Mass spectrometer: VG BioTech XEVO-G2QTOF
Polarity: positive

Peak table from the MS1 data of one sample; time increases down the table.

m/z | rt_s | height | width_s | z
255.153 | 259 | 1.8e2 | 3 | -
722.119 | 259 | 1.6e2 | 5 | -
341.147 | 259 | 1.5e2 | 4 | -
857.345 | 259 | 1.5e2 | 3 | -
188.956 | 259 | 1.2e2 | 6 | -
128.950 | 260 | 2.5e2 | 6 | -
130.968 | 260 | 2.4e2 | 2 | -
110.023 | 260 | 1.5e2 | 3 | -
565.157 | 260 | 2.7e2 | 4 | -
184.984 | 260 | 2.0e2 | 6 | -
171.993 | 260 | 1.4e2 | 3 | -
483.201 | 261 | 3.1e2 | 8 | -
135.080 | 261 | 1.5e2 | 1 | -
130.005 | 261 | 2.0e2 | 2 | -
181.123 | 261 | 1.4e2 | 4 | -
192.146 | 261 | 3.1e2 | 2 | -
154.991 | 261 | 2.3e2 | 7 | -
141.957 | 261 | 1.9e2 | 2 | -
109.100 | 261 | 1.8e2 | 3 | -
416.262 | 261 | 1.3e2 | 4 | -
255.156 | 261 | 1.3e2 | 4 | -
409.158 | 263 | 2.3e2 | 3 | -
450.102 | 263 | 1.5e2 | 4 | -
186.954 | 263 | 3.4e2 | 5 | -
563.192 | 263 | 2.0e2 | 3 | -
184.980 | 263 | 1.8e2 | 2 | -
409.169 | 263 | 1.4e2 | 2 | -
128.949 | 263 | 3.2e2 | 3 | -
171.990 | 263 | 2.5e2 | 4 | -
371.207 | 263 | 2.1e2 | 2 | -
317.152 | 263 | 1.7e2 | 1 | -
137.096 | 263 | 1.6e2 | 4 | -
89.507 | 263 | 1.5e2 | 2 | -
274.141 | 263 | 1.9e2 | 1 | -
405.121 | 263 | 1.6e2 | 1 | -
102.011 | 264 | 2.0e2 | 5 | -
141.092 | 264 | 3.7e2 | 5 | -
371.199 | 264 | 1.4e2 | 3 | -
627.159 | 264 | 1.2e2 | 1 | -
141.088 | 264 | 3.4e2 | 4 | -
153.125 | 264 | 2.1e2 | 3 | -
112.017 | 264 | 2.5e2 | 3 | -
563.194 | 264 | 1.2e2 | 1 | -
113.962 | 264 | 1.6e2 | 2 | -
199.986 | 264 | 1.6e2 | 7 | -
643.163 | 264 | 1.4e2 | 1 | -
153.010 | 264 | 1.1e2 | 1 | -
169.973 | 264 | 2.6e2 | 2 | -
141.959 | 264 | 1.4e2 | 2 | -
139.111 | 264 | 1.2e2 | 5 | -
590.266 | 265 | 1.7e2 | 4 | -
179.106 | 265 | 1.1e2 | 5 | -
317.064 | 265 | 3.6e2 | 3 | -
409.159 | 266 | 1.9e2 | 3 | -
621.111 | 266 | 1.5e2 | 2 | -
90.505 | 266 | 1.5e2 | 9 | -
199.030 | 266 | 1.3e2 | 2 | -
620.947 | 266 | 2.9e2 | 2 | -
163.039 | 267 | 3.4e2 | 4 | -
171.993 | 267 | 2.3e2 | 9 | -
816.271 | 267 | 1.8e2 | 3 | -
169.975 | 267 | 2.7e2 | 3 | -
565.209 | 268 | 1.5e2 | 2 | -
102.016 | 268 | 1.4e2 | 8 | -
836.269 | 268 | 2.4e2 | 5 | -
190.957 | 268 | 1.2e2 | 8 | -
588.262 | 269 | 1.6e2 | 4 | -
836.255 | 269 | 2.6e2 | 3 | -
294.632 | 269 | 2.5e2 | 3 | -
149.043 | 269 | 2.0e2 | 3 | -
627.169 | 270 | 1.7e2 | 5 | -
678.240 | 270 | 1.2e2 | 5 | -
102.011 | 270 | 1.1e2 | 6 | -
143.040 | 270 | 2.1e2 | 8 | -
744.529 | 270 | 2.1e2 | 3 | -
209.148 | 272 | 2.8e2 | 4 | -
128.952 | 272 | 2.3e2 | 6 | -
149.132 | 273 | 1.8e2 | 3 | -
416.272 | 273 | 2.9e2 | 5 | -
777.242 | 274 | 2.7e2 | 4 | -
184.984 | 274 | 1.4e2 | 7 | -
169.982 | 274 | 2.3e2 | 5 | -
449.117 | 274 | 2.1e2 | 5 | -
154.987 | 274 | 1.2e2 | 4 | -
155.107 | 274 | 1.2e2 | 9 | -
301.071 | 274 | 2.1e2 | 3 | -
536.121 | 274 | 1.4e2 | 2 | -
90.503 | 274 | 1.3e2 | 2 | -
624.284 | 275 | 2.3e2 | 2 | -
579.189 | 275 | 1.1e2 | 3 | -
649.205 | 275 | 3.0e2 | 2 | -
153.124 | 275 | 1.2e2 | 3 | -
433.117 | 275 | 2.8e2 | 1 | -
128.953 | 276 | 1.8e2 | 2 | -
287.052 | 276 | 1.6e2 | 2 | -
195.134 | 276 | 1.2e2 | 4 | -
186.956 | 276 | 3.6e2 | 16 | -
705.236 | 276 | 2.0e2 | 3 | -
836.285 | 276 | 1.4e2 | 2 | -
147.930 | 276 | 1.1e2 | 3 | -
223.985 | 276 | 1.1e2 | 2 | -
102.012 | 277 | 1.8e2 | 2 | -
171.996 | 277 | 1.7e2 | 2 | -
590.281 | 277 | 3.7e2 | 2 | -
154.990 | 277 | 1.8e2 | 3 | -
433.111 | 277 | 1.5e2 | 1 | -
608.287 | 277 | 3.7e2 | 2 | 1
727.188 | 277 | 1.3e2 | 1 | -
163.041 | 278 | 2.5e2 | 4 | -
199.988 | 278 | 2.0e2 | 1 | -
111.521 | 278 | 1.6e2 | 1 | -
127.074 | 278 | 1.2e2 | 3 | -
608.301 | 278 | 2.2e2 | 3 | -
184.987 | 278 | 1.5e2 | 2 | -
670.252 | 278 | 1.3e2 | 2 | -
650.224 | 278 | 2.8e2 | 1 | -
171.992 | 278 | 1.7e2 | 2 | -
127.039 | 278 | 1.2e2 | 1 | -
423.114 | 278 | 1.9e2 | 2 | -
565.211 | 278 | 1.6e2 | 3 | -
186.981 | 278 | 1.2e2 | 2 | -
243.088 | 279 | 2.9e2 | 2 | -
119.084 | 279 | 2.8e2 | 3 | -
143.040 | 279 | 2.7e2 | 3 | -
778.247 | 279 | 2.2e2 | 1 | -
184.983 | 279 | 1.6e2 | 6 | -
625.166 | 279 | 2.6e2 | 3 | -
169.124 | 279 | 1.9e2 | 4 | -
651.226 | 279 | 1.6e2 | 5 | -
450.121 | 280 | 1.1e2 | 5 | -
777.244 | 280 | 2.8e2 | 5 | -
141.960 | 280 | 1.4e2 | 5 | -
593.167 | 280 | 1.3e2 | 4 | -
110.017 | 281 | 2.3e2 | 5 | -
509.174 | 281 | 1.2e2 | 4 | -
197.113 | 281 | 1.1e2 | 4 | -
182.987 | 282 | 1.9e2 | 3 | -
171.996 | 283 | 1.4e2 | 4 | -
190.958 | 283 | 1.2e2 | 4 | -
836.289 | 283 | 2.3e2 | 2 | -
834.257 | 283 | 3.0e2 | 3 | -
112.017 | 283 | 2.8e2 | 3 | -
128.948 | 283 | 2.6e2 | 3 | -
171.992 | 283 | 2.4e2 | 6 | -
186.950 | 283 | 1.7e2 | 1 | -
173.153 | 283 | 1.5e2 | 3 | -
163.039 | 283 | 2.8e2 | 3 | -
527.192 | 283 | 2.6e2 | 3 | -
449.118 | 283 | 1.9e2 | 3 | -
835.276 | 283 | 1.9e2 | 3 | -
450.107 | 283 | 1.5e2 | 1 | -
211.131 | 283 | 1.2e2 | 4 | -
153.128 | 283 | 1.8e2 | 6 | -
877.572 | 283 | 1.8e2 | 5 | -
835.292 | 283 | 1.8e2 | 1 | -
190.954 | 283 | 1.6e2 | 4 | -
89.506 | 283 | 1.5e2 | 1 | -
125.095 | 284 | 1.8e2 | 1 | -
609.151 | 284 | 1.5e2 | 2 | -
731.658 | 284 | 2.2e2 | 2 | -
643.165 | 284 | 1.6e2 | 2 | -
149.929 | 284 | 1.5e2 | 2 | -
877.970 | 284 | 1.4e2 | 1 | -
609.163 | 284 | 1.3e2 | 5 | -
691.231 | 284 | 1.1e2 | 2 | -
816.272 | 284 | 1.2e2 | 1 | -
128.951 | 284 | 3.7e2 | 2 | -
211.127 | 284 | 1.7e2 | 1 | -
878.371 | 284 | 1.5e2 | 3 | -
731.489 | 284 | 1.5e2 | 4 | -
606.272 | 284 | 1.2e2 | 3 | -
181.121 | 285 | 1.5e2 | 7 | -
731.975 | 285 | 1.5e2 | 2 | -
90.506 | 285 | 1.6e2 | 3 | -
878.169 | 285 | 1.4e2 | 5 | -
143.038 | 285 | 2.5e2 | 5 | -
128.954 | 285 | 1.6e2 | 3 | -
692.226 | 285 | 1.7e2 | 2 | -
457.211 | 285 | 1.7e2 | 2 | -
182.962 | 286 | 1.6e2 | 3 | -
139.987 | 286 | 1.1e2 | 10 | -
184.986 | 286 | 2.0e2 | 3 | -
197.115 | 286 | 1.3e2 | 3 | -
1007.385 | 286 | 1.2e2 | 4 | -
877.778 | 286 | 1.9e2 | 4 | 1
779.260 | 286 | 1.4e2 | 5 | -
570.260 | 287 | 2.6e2 | 2 | -
433.108 | 287 | 2.2e2 | 2 | -
181.124 | 287 | 1.5e2 | 5 | -
544.221 | 287 | 1.4e2 | 6 | -
509.182 | 288 | 2.7e2 | 6 | -
125.097 | 288 | 1.8e2 | 8 | -
199.989 | 288 | 1.5e2 | 6 | -
821.314 | 288 | 1.4e2 | 3 | -
153.125 | 288 | 1.2e2 | 4 | -
570.247 | 288 | 3.3e2 | 6 | -
662.243 | 288 | 3.0e2 | 3 | -
182.982 | 288 | 1.5e2 | 2 | -
188.957 | 289 | 1.5e2 | 5 | -
690.220 | 289 | 3.2e2 | 5 | -
